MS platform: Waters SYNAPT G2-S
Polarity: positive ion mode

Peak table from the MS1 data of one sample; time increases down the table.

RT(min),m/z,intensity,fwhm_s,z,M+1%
19.69,411.325,4.6e2,4,-,-
19.69,91.053,2.2e2,2,-,-
19.69,105.032,2.2e2,2,-,-
19.70,247.167,4.5e2,4,-,-
19.70,105.069,3.2e2,4,-,-
19.70,490.242,2.6e2,4,-,-
19.70,118.064,2.5e2,4,-,-
19.70,145.099,2.5e2,6,-,-
19.71,395.221,4.3e2,3,-,-
19.71,128.061,3.5e2,3,-,-
19.71,173.131,3.2e2,4,-,-
19.71,187.146,3.0e2,4,-,-
19.71,175.147,2.9e2,4,-,-
19.71,487.231,2.5e2,4,-,-
19.71,360.286,2.5e2,2,-,-
19.72,261.181,4.1e2,4,-,-
19.72,201.162,3.0e2,3,-,-
19.72,195.136,2.5e2,4,-,-
19.72,227.632,2.3e2,4,-,-
19.72,395.204,2.3e2,3,-,-
19.72,275.197,4.8e2,3,-,-
19.72,229.192,4.5e2,4,-,-
19.72,767.570,4.3e2,3,1,76
19.72,135.116,3.6e2,4,-,-
19.72,432.250,3.5e2,5,-,-
19.72,161.131,3.3e2,3,-,-
19.72,408.306,3.3e2,4,-,-
19.72,235.166,3.3e2,4,-,-
19.72,841.501,2.7e2,2,-,-
19.72,473.232,2.4e2,2,-,-
19.72,874.469,2.3e2,2,-,-
19.72,147.115,3.8e2,2,-,-
19.72,133.100,3.6e2,2,-,-
19.72,183.116,2.9e2,2,-,-
19.72,467.217,2.7e2,3,-,-
19.72,189.162,2.7e2,5,-,-
19.72,432.242,2.6e2,3,-,-
19.72,119.084,2.5e2,3,-,-
19.73,243.208,5.0e2,5,-,-
19.73,159.115,3.3e2,2,-,-
19.73,477.246,3.5e2,4,-,-
19.74,301.212,2.5e2,2,-,-
19.74,495.224,2.3e2,2,-,-
19.74,323.079,2.2e2,3,-,-
19.75,282.276,3.3e2,1,-,-
19.76,115.956,2.5e2,4,-,-
19.76,279.087,2.5e2,3,-,-
19.76,137.986,2.5e2,4,-,-
19.77,139.987,2.4e2,8,-,-
19.80,229.084,3.2e2,4,-,-
19.80,390.121,5.0e2,4,-,-
19.80,459.589,3.3e2,3,-,-
19.80,341.089,3.2e2,4,-,-
19.80,230.245,2.7e2,3,-,-
19.81,279.091,4.1e2,2,-,-
19.82,487.622,3.5e2,4,1,40
19.82,473.605,2.4e2,2,-,-
19.82,422.994,3.8e2,2,-,-
19.83,171.148,2.4e2,1,-,-
19.83,105.033,2.2e2,2,-,-
19.83,397.041,2.4e2,11,-,-
19.83,455.556,2.4e2,1,-,-
19.85,374.326,3.5e2,2,-,-
19.87,410.022,2.3e2,1,-,-
19.87,139.986,3.4e2,4,-,-
19.89,473.608,2.8e2,2,2,57
19.89,316.318,2.7e2,2,-,-
19.89,306.277,3.8e2,2,-,-
19.89,136.060,2.8e2,9,-,-
19.91,306.275,3.7e2,1,1,34
19.91,133.063,2.4e2,1,-,-
19.93,437.467,2.8e2,2,-,-
19.93,974.235,2.2e2,2,-,-
19.94,272.293,2.8e2,2,-,-
19.95,437.472,4.4e2,3,-,-
19.96,577.297,3.6e2,1,-,-
19.97,821.024,2.5e2,1,-,-
19.97,305.305,2.2e2,3,-,-
19.98,422.995,4.6e2,1,-,-
19.99,341.092,3.0e2,5,-,-
20.02,577.301,4.5e2,4,-,-
20.02,322.175,2.6e2,5,-,-
20.03,397.040,2.9e2,2,-,-
20.04,171.147,2.7e2,3,-,-
20.04,133.063,2.2e2,1,-,-
20.04,410.022,2.6e2,5,-,-
20.04,307.185,2.3e2,2,-,-
20.04,437.471,5.1e2,3,-,-
20.04,423.495,2.1e2,2,-,-
20.05,357.167,3.3e2,1,-,-
20.05,149.059,3.9e2,3,-,-
20.05,268.261,2.6e2,2,-,-
20.05,322.179,2.4e2,2,-,-
20.06,194.115,2.9e2,3,-,-
20.06,311.253,2.2e2,3,-,-
20.06,301.292,2.1e2,1,-,-
20.07,390.120,3.9e2,8,-,-
20.07,397.045,2.7e2,2,-,-
20.07,578.301,2.2e2,2,-,-
20.07,337.101,3.7e2,1,-,-
